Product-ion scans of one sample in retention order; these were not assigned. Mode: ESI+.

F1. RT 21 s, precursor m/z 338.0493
[{71.0341, 22%},{73.0319, 5%},{88.0592, 19%},{90.0565, 4%},{105.0835, 4%},{177.0334, 98%},{179.0302, 100%},{196.0562, 3%},{230.0302, 3%},{232.0290, 6%},{283.0314, 4%},{285.0323, 15%}]

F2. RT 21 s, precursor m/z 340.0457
[{71.0381, 15%},{73.0354, 7%},{88.0646, 14%},{90.0611, 6%},{105.0900, 3%},{177.0432, 33%},{179.0407, 100%},{181.0373, 34%},{196.0667, 2%},{232.0463, 4%},{234.0419, 4%},{285.0509, 5%},{287.0441, 8%}]

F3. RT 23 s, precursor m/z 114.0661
[{69.0718, 15%},{86.0706, 100%}]

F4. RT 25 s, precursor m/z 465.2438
[{112.8953, 3%},{120.9651, 5%},{136.9404, 32%},{202.9683, 9%},{218.9427, 15%},{222.8957, 1%},{227.1746, 2%},{284.9720, 16%},{292.8837, 2%},{300.9482, 43%},{366.9768, 5%},{382.9497, 4%},{383.0055, 1%},{465.2448, 100%}]

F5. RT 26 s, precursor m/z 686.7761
[{112.8997, 8%},{114.8964, 12%},{136.9419, 16%},{176.8776, 6%},{218.9416, 9%},{234.9193, 36%},{292.8745, 36%},{294.8753, 36%},{294.9185, 9%},{308.8474, 16%},{310.8463, 29%},{316.9212, 20%},{318.9188, 15%},{332.8969, 26%},{334.8896, 7%},{390.8435, 15%},{392.8448, 10%},{392.8998, 32%},{416.8940, 9%},{488.8149, 17%},{490.7972, 12%},{490.8234, 89%},{586.8248, 7%},{588.8107, 100%},{588.8419, 22%},{588.9063, 7%},{604.7489, 8%},{686.7786, 71%}]

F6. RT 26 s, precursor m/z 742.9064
[{136.9400, 36%},{218.9431, 42%},{234.9160, 15%},{292.8761, 39%},{300.9437, 42%},{308.8467, 36%},{316.9259, 57%},{332.9051, 17%},{382.9419, 13%},{382.9652, 15%},{398.9138, 35%},{414.8896, 27%},{448.8125, 25%},{456.8862, 21%},{464.7769, 14%},{464.9491, 30%},{480.9294, 23%},{496.9052, 17%},{512.8733, 15%},{546.7889, 40%},{546.9490, 12%},{562.7695, 12%},{562.9259, 87%},{578.8768, 13%},{578.9077, 36%},{644.8950, 20%},{644.9368, 40%},{742.9057, 100%}]

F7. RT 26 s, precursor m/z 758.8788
[{136.9405, 26%},{218.9415, 37%},{234.9153, 24%},{292.8729, 7%},{300.9456, 49%},{308.8539, 13%},{316.9228, 68%},{332.8981, 23%},{334.8965, 6%},{382.7874, 10%},{382.9468, 12%},{398.9137, 13%},{398.9250, 18%},{414.8953, 22%},{464.7897, 16%},{464.9400, 12%},{464.9567, 9%},{465.0097, 6%},{480.9278, 73%},{496.8989, 46%},{562.9210, 30%},{578.7288, 13%},{578.8991, 100%},{578.9247, 6%},{594.8712, 44%},{660.8833, 21%},{660.9114, 39%},{726.1088, 7%}]

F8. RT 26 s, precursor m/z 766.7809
[{112.8965, 5%},{136.9409, 15%},{176.8733, 2%},{210.8648, 28%},{218.9371, 22%},{234.9185, 28%},{236.9225, 7%},{292.8754, 100%},{308.8480, 54%},{316.9221, 53%},{332.8918, 35%},{390.8643, 39%},{414.8972, 15%},{472.8371, 14%},{472.8577, 79%},{488.8264, 69%},{570.7577, 11%},{570.8232, 8%},{570.8359, 53%},{586.8053, 88%},{586.8805, 8%},{594.8696, 12%},{668.7965, 61%},{668.8312, 6%}]

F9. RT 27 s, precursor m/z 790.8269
[{136.9411, 14%},{218.9443, 21%},{234.9168, 32%},{292.8753, 2%},{294.8894, 2%},{300.9448, 11%},{316.9193, 79%},{332.8950, 45%},{398.9127, 2%},{398.9292, 10%},{398.9982, 3%},{414.8963, 38%},{430.8608, 2%},{430.8753, 7%},{496.8997, 64%},{496.9351, 6%},{512.8736, 55%},{528.8309, 2%},{534.8423, 2%},{594.8752, 66%},{610.8142, 2%},{610.8530, 57%},{692.8499, 38%},{708.8079, 4%},{741.9228, 11%},{790.8313, 100%}]

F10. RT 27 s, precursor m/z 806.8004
[{136.9375, 9%},{136.9483, 5%},{218.9425, 18%},{234.9165, 50%},{316.9207, 46%},{332.8921, 100%},{414.8972, 66%},{428.9183, 11%},{430.8656, 25%},{512.7997, 14%},{512.8489, 5%},{512.8777, 83%},{528.8431, 45%},{528.8845, 5%},{610.8471, 72%},{610.9519, 7%},{626.7925, 3%},{626.8267, 61%},{708.8019, 10%},{708.8381, 32%},{757.9517, 4%},{803.8855, 10%},{806.8082, 73%}]

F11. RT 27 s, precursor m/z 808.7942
[{136.9402, 26%},{176.8806, 16%},{218.9423, 19%},{234.9163, 72%},{236.9194, 49%},{316.9186, 34%},{318.9129, 26%},{332.8936, 62%},{334.8958, 79%},{356.8527, 21%},{414.8933, 40%},{416.9039, 17%},{430.8627, 17%},{470.8040, 15%},{512.8661, 15%},{514.8652, 49%},{514.8845, 21%},{528.8439, 19%},{530.8451, 37%},{552.8113, 26%},{612.8422, 28%},{612.8599, 20%},{628.7969, 17%},{628.8214, 38%},{650.7651, 21%},{708.8004, 33%},{748.7656, 49%},{808.8046, 100%}]

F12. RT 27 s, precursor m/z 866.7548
[{136.9452, 14%},{145.1235, 18%},{235.1564, 15%},{292.8738, 46%},{294.8658, 27%},{316.9214, 18%},{332.8894, 18%},{334.8907, 27%},{374.8590, 21%},{392.9089, 38%},{408.7948, 45%},{472.8487, 21%},{474.8494, 91%},{490.8279, 86%},{528.8536, 28%},{572.8271, 100%},{572.8776, 44%},{588.7334, 18%},{588.7825, 21%},{588.8190, 30%},{610.7785, 30%},{668.8177, 19%},{670.8175, 81%},{670.8640, 70%},{768.7690, 66%},{768.7870, 41%},{806.7551, 21%},{836.8856, 14%}]

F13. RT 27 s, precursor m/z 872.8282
[{136.9411, 6%},{218.9322, 4%},{220.9320, 5%},{234.9138, 16%},{300.9462, 12%},{316.9210, 54%},{332.8967, 31%},{398.9201, 15%},{414.8953, 21%},{480.9241, 23%},{496.8030, 7%},{496.8934, 53%},{512.8707, 21%},{578.8989, 15%},{594.8512, 10%},{594.8820, 48%},{594.9128, 4%},{610.8517, 6%},{610.8680, 3%},{676.8275, 6%},{676.8790, 35%},{692.8477, 9%},{692.8680, 12%},{774.8284, 10%},{774.8550, 41%},{774.8952, 4%},{803.7054, 4%},{872.8342, 100%}]

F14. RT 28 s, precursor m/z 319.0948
[{94.9301, 11%},{122.9256, 3%},{136.9397, 42%},{138.9385, 62%},{160.9026, 2%},{176.9303, 2%},{218.9394, 10%},{218.9560, 3%},{220.9416, 27%},{221.0326, 2%},{236.9169, 18%},{258.9836, 3%},{274.9084, 15%},{319.0938, 100%}]

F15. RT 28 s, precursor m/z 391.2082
[{112.8951, 15%},{136.9411, 5%},{149.0224, 2%},{210.8667, 2%},{226.9845, 1%},{291.0714, 3%},{292.8761, 12%},{293.0697, 4%},{293.1229, 3%},{331.0736, 2%},{391.2103, 100%}]

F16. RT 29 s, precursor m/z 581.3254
[{135.1162, 2%},{136.9411, 1%},{195.0367, 7%},{195.1488, 13%},{235.1530, 1%},{241.0957, 1%},{253.0992, 3%},{283.1059, 6%},{295.1056, 4%},{297.1258, 1%},{463.2096, 4%},{581.3252, 100%}]

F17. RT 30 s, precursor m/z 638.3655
[{294.9331, 1%},{425.1320, 15%},{425.1578, 4%},{426.1373, 16%},{427.1302, 2%},{638.3650, 100%}]

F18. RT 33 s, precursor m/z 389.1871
[{59.0632, 3%},{105.0709, 34%},{106.0738, 24%},{107.0810, 2%},{116.9696, 22%},{123.0765, 4%},{195.0380, 86%},{371.0567, 26%},{372.3235, 4%},{389.1882, 100%}]

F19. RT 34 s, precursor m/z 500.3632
[{59.0512, 18%},{89.0612, 7%},{101.0989, 6%},{113.1082, 4%},{117.0947, 18%},{133.0831, 2%},{133.1112, 3%},{145.1211, 10%},{159.1396, 14%},{175.1350, 21%},{201.1287, 4%},{233.1784, 10%},{262.1049, 16%},{279.1808, 6%},{291.2296, 4%},{331.2634, 5%},{349.2522, 7%},{387.1756, 32%},{411.3303, 5%},{429.3314, 36%},{447.3273, 23%},{447.3449, 35%},{465.3536, 36%},{483.3472, 100%},{491.8509, 14%}]

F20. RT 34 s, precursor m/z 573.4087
[{59.0491, 1%},{89.0598, 5%},{103.0738, 3%},{124.9878, 2%},{133.0909, 2%},{145.1210, 9%},{177.1091, 4%},{189.1483, 1%},{195.0319, 3%},{203.1593, 2%},{453.1653, 5%},{513.1776, 45%},{564.8112, 3%},{564.8776, 3%},{564.9014, 7%},{573.4072, 100%}]

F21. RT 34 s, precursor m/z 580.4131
[{59.0535, 1%},{89.0581, 5%},{133.0904, 3%},{145.1266, 4%},{159.1452, 2%},{166.1226, 10%},{191.1221, 3%},{203.1553, 8%},{285.7152, 4%},{520.3094, 4%},{571.9069, 33%},{580.4163, 100%}]

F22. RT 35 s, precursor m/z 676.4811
[{89.0619, 2%},{101.0998, 2%},{119.0861, 2%},{145.1250, 2%},{177.1108, 1%},{191.1252, 1%},{203.1620, 1%},{262.1518, 1%},{281.1343, 1%},{415.2132, 6%},{425.1363, 1%},{437.1920, 28%},{438.1986, 47%},{453.1747, 4%},{454.1598, 3%},{454.1805, 2%},{659.4478, 2%},{659.4804, 1%},{676.4799, 100%}]

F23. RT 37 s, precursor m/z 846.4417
[{119.0862, 13%},{135.0808, 4%},{281.1393, 9%},{295.1184, 2%},{397.2019, 2%},{415.2109, 100%},{432.2379, 41%},{846.4420, 15%}]

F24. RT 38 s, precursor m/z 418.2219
[{91.0552, 1%},{92.0622, 2%},{116.0606, 4%},{119.0866, 67%},{120.0889, 51%},{121.0914, 22%},{122.0954, 5%},{135.0803, 2%},{136.0827, 2%},{137.0938, 2%},{201.1117, 5%},{284.1496, 2%},{383.2224, 2%},{401.2186, 9%},{418.2206, 100%}]

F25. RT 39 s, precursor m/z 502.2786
[{88.0773, 20%},{119.0862, 16%},{135.0844, 1%},{205.1190, 2%},{367.2926, 2%},{413.3245, 3%},{415.2179, 16%},{449.3638, 2%},{467.3712, 6%},{485.3669, 5%},{502.2762, 100%}]

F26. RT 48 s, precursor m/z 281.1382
[{55.0604, 5%},{57.0375, 2%},{69.0336, 18%},{73.0334, 3%},{77.0443, 2%},{83.0483, 7%},{85.0282, 7%},{87.0475, 4%},{91.0450, 5%},{91.0546, 12%},{95.0518, 4%},{98.9748, 2%},{99.0413, 3%},{103.0546, 3%},{105.0713, 14%},{107.0864, 41%},{111.0439, 8%},{113.0710, 3%},{119.0862, 10%},{129.0529, 8%},{133.0660, 67%},{135.0809, 100%},{135.1086, 2%},{147.0641, 8%},{151.0774, 4%},{159.0017, 3%},{245.2169, 4%},{263.1266, 4%}]

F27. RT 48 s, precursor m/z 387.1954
[{55.0589, 4%},{83.0496, 6%},{84.0531, 3%},{147.1158, 2%},{175.0145, 32%},{176.0283, 4%},{231.0764, 6%},{257.0520, 7%},{258.0617, 5%},{275.0663, 12%},{313.1189, 18%},{314.1238, 70%},{331.1300, 78%},{369.1832, 4%},{370.1858, 100%},{387.1959, 86%}]

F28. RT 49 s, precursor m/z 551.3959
[{57.0700, 2%},{59.0506, 4%},{59.0641, 8%},{59.0741, 2%},{87.0808, 2%},{131.1073, 4%},{147.1028, 3%},{159.1361, 3%},{191.1161, 4%},{195.0342, 4%},{370.1272, 4%},{417.0571, 14%},{453.1600, 78%},{473.1313, 7%},{474.1252, 14%},{491.1223, 34%},{513.1830, 5%},{515.3760, 3%},{534.1298, 7%},{534.3948, 5%},{542.8765, 23%},{551.3948, 100%}]

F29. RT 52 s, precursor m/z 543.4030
[{59.0507, 3%},{59.0648, 3%},{89.0625, 5%},{129.1018, 5%},{133.0826, 5%},{147.0980, 6%},{159.1365, 3%},{177.1105, 2%},{217.1767, 3%},{239.1486, 4%},{293.1964, 2%},{328.2188, 2%},{336.7506, 2%},{414.0453, 5%},{414.0649, 4%},{437.1970, 100%},{469.1212, 9%},{470.0909, 4%},{470.1212, 16%},{487.1049, 44%},{487.1414, 3%},{490.1357, 4%},{508.3918, 4%},{526.1727, 13%},{526.1989, 21%},{526.3998, 8%},{534.8889, 27%},{543.3992, 91%}]

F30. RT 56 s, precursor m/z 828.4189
[{119.0866, 12%},{247.1362, 2%},{263.1273, 11%},{281.1338, 2%},{369.1867, 3%},{397.2010, 81%},{414.2307, 100%},{415.2112, 34%},{432.2343, 7%},{444.2564, 3%},{460.2689, 37%}]

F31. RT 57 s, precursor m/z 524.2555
[{331.1292, 12%},{339.0368, 3%},{377.0927, 6%},{387.1912, 7%},{395.1005, 20%},{433.1516, 5%},{450.1537, 4%},{451.1616, 100%},{507.2258, 6%},{524.2527, 11%}]

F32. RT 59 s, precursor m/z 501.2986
[{59.0628, 15%},{116.9694, 2%},{119.0903, 8%},{123.1162, 1%},{156.1397, 2%},{195.0444, 3%},{396.2503, 3%},{415.2032, 2%},{415.2233, 2%},{441.1106, 1%},{441.1832, 2%},{465.3676, 3%},{466.3714, 2%},{484.3611, 3%},{484.3747, 1%},{501.3011, 100%}]

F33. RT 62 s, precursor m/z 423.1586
[{176.0184, 1%},{293.0377, 6%},{294.0431, 4%},{349.1016, 7%},{350.1035, 17%},{405.1563, 1%},{406.1575, 33%},{423.1562, 100%}]

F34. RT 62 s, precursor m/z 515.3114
[{59.0638, 13%},{100.1156, 2%},{101.1191, 1%},{119.0898, 3%},{195.0386, 1%},{217.0163, 1%},{237.0757, 1%},{263.1293, 1%},{321.2349, 2%},{321.2461, 3%},{416.2175, 1%},{497.2956, 1%},{497.3546, 3%},{515.3152, 100%}]

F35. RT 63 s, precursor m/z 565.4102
[{59.0493, 4%},{59.0625, 6%},{89.0620, 3%},{101.0968, 3%},{103.0760, 4%},{133.0609, 2%},{133.0816, 5%},{147.1003, 3%},{173.1588, 4%},{191.1282, 3%},{195.0367, 16%},{203.1671, 2%},{249.1725, 3%},{323.2681, 3%},{371.0534, 20%},{371.3284, 1%},{393.0946, 6%},{398.2686, 5%},{449.1433, 9%},{487.3252, 4%},{505.1695, 1%},{505.2155, 5%},{505.3206, 23%},{506.2438, 7%},{509.2183, 6%},{548.2722, 14%},{556.8989, 28%},{565.4121, 100%}]

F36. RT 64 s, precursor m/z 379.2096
[{59.0627, 6%},{67.0562, 5%},{81.0689, 6%},{96.9554, 5%},{119.0862, 7%},{149.0230, 50%},{154.9351, 13%},{196.9437, 18%},{214.9551, 100%},{223.2063, 6%},{232.9689, 10%},{249.0787, 6%},{251.1928, 14%},{256.9635, 65%},{257.0013, 16%},{258.9437, 11%},{258.9633, 26%},{258.9874, 8%},{264.1992, 16%},{280.1007, 6%},{308.2164, 25%},{318.9673, 5%},{321.2475, 9%},{326.2328, 84%},{362.1515, 10%},{362.2542, 87%},{362.2884, 12%},{379.2073, 29%}]

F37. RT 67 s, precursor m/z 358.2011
[{58.0681, 6%},{59.0677, 2%},{91.0563, 6%},{129.0692, 3%},{149.0294, 9%},{152.0580, 12%},{173.1305, 5%},{205.0831, 12%},{228.0966, 7%},{229.0418, 3%},{256.9667, 65%},{274.9803, 15%},{313.1462, 5%},{341.0963, 100%}]

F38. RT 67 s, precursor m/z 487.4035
[{101.0527, 4%},{119.0854, 12%},{133.0689, 9%},{165.1283, 15%},{263.2382, 18%},{281.2396, 13%},{293.2283, 6%},{299.2585, 26%},{416.3597, 73%},{434.3763, 100%},{442.2378, 48%},{452.3830, 31%},{470.2779, 16%},{470.3947, 74%},{487.4043, 25%}]

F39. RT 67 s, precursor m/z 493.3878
[{116.9690, 21%},{134.9838, 8%},{184.0711, 7%},{187.1552, 5%},{195.0375, 100%},{307.1147, 16%},{308.1111, 3%},{308.1259, 3%},{363.1730, 7%},{364.1777, 27%},{393.1019, 11%},{457.3659, 21%},{475.3044, 19%},{475.3306, 4%},{476.3006, 33%},{476.3191, 8%}]

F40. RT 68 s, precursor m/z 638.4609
[{59.0518, 1%},{89.0621, 3%},{103.0724, 1%},{159.1363, 5%},{195.0360, 6%},{203.1582, 8%},{249.1738, 2%},{285.7211, 5%},{578.3817, 3%},{638.4641, 100%}]

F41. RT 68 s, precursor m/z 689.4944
[{59.0535, 6%},{89.0621, 3%},{115.1155, 6%},{133.0868, 3%},{145.1270, 3%},{159.1338, 7%},{191.1274, 6%},{203.1641, 12%},{205.1374, 4%},{261.2179, 2%},{274.2742, 100%},{274.2952, 5%},{275.2773, 64%},{321.2435, 16%},{391.1651, 3%},{495.3341, 9%},{654.2919, 16%},{672.2994, 15%},{672.4861, 7%},{672.5109, 11%},{689.4858, 92%}]

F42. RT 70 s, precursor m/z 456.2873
[{59.0623, 18%},{60.0673, 3%},{81.0717, 1%},{95.0791, 1%},{98.0995, 3%},{121.1031, 1%},{138.1261, 1%},{149.0240, 1%},{156.1369, 27%},{207.1199, 2%},{217.1909, 2%},{232.9885, 3%},{270.2358, 2%},{279.2280, 6%},{344.9542, 3%},{361.3087, 3%},{385.3169, 4%},{403.3173, 5%},{421.3289, 6%},{439.3547, 4%},{447.3275, 2%},{456.2869, 100%}]

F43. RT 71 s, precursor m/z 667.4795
[{59.0549, 1%},{89.0612, 2%},{101.0639, 2%},{101.0958, 1%},{133.0902, 3%},{145.1183, 1%},{147.0999, 2%},{159.1400, 3%},{205.1473, 2%},{217.1774, 1%},{473.2681, 2%},{607.2806, 2%},{632.4893, 2%},{650.2796, 1%},{650.3264, 2%},{658.9689, 12%},{667.4775, 100%}]

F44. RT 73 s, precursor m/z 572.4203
[{59.0501, 5%},{89.0627, 18%},{103.0774, 9%},{117.0910, 7%},{133.0845, 18%},{159.1454, 3%},{171.1058, 22%},{195.0331, 9%},{239.1635, 23%},{263.2019, 31%},{274.2734, 21%},{378.2948, 15%},{501.3847, 24%},{512.1278, 5%},{519.3633, 19%},{519.3954, 10%},{519.4116, 29%},{537.4094, 22%},{537.4328, 20%},{555.4142, 100%},{563.9063, 51%}]

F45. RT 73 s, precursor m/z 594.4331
[{89.0654, 4%},{115.1133, 2%},{133.0885, 4%},{147.1040, 3%},{149.0224, 6%},{173.1481, 4%},{177.1150, 4%},{195.0367, 2%},{205.1429, 3%},{274.2676, 9%},{279.1560, 11%},{281.1976, 5%},{281.2483, 13%},{293.1722, 2%},{299.2629, 7%},{417.1639, 4%},{467.1642, 5%},{532.2540, 11%},{532.2837, 2%},{558.1912, 3%},{559.4489, 3%},{577.2573, 3%},{585.9254, 10%},{594.4308, 100%}]

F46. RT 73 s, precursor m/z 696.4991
[{59.0503, 1%},{274.2706, 6%},{696.5035, 100%}]

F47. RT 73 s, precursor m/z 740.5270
[{59.0490, 1%},{191.1267, 2%},{274.2715, 10%},{344.2426, 8%},{344.3291, 8%},{740.5239, 100%}]

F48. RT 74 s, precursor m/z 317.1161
[{77.0422, 2%},{95.0869, 2%},{98.9716, 4%},{116.9886, 5%},{118.9199, 5%},{136.9281, 5%},{136.9368, 13%},{182.1108, 18%},{196.9652, 6%},{196.9939, 9%},{214.9614, 20%},{256.9683, 78%},{264.2408, 38%},{282.2495, 9%},{300.2592, 43%},{317.1143, 100%}]

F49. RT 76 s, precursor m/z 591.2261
[{59.0628, 2%},{116.9677, 9%},{134.9773, 3%},{195.0361, 100%},{531.2390, 2%},{532.2527, 13%},{555.4124, 3%},{573.4526, 4%}]

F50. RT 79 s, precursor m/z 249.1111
[{69.0368, 3%},{99.0486, 3%},{103.0526, 3%},{105.0702, 16%},{133.0647, 100%},{151.0858, 3%},{219.1130, 12%},{231.1124, 5%},{234.1383, 5%},{249.1138, 18%}]

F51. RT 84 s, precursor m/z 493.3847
[{116.9695, 2%},{195.0414, 31%},{251.0444, 17%},{256.9600, 14%},{307.1053, 15%},{308.1135, 17%},{364.2004, 13%},{419.2429, 9%},{420.2400, 27%},{421.3435, 18%},{433.3702, 53%},{439.3576, 18%},{457.3507, 14%},{458.3367, 9%},{475.3720, 55%},{476.2939, 59%},{493.3857, 100%}]

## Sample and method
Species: Homo sapiens
Method: positive mode
Time: 3 months
Material: serum
Clinical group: no significant arthralgia, stayed on therapy
Treatment: aromatase inhibitor therapy
Title: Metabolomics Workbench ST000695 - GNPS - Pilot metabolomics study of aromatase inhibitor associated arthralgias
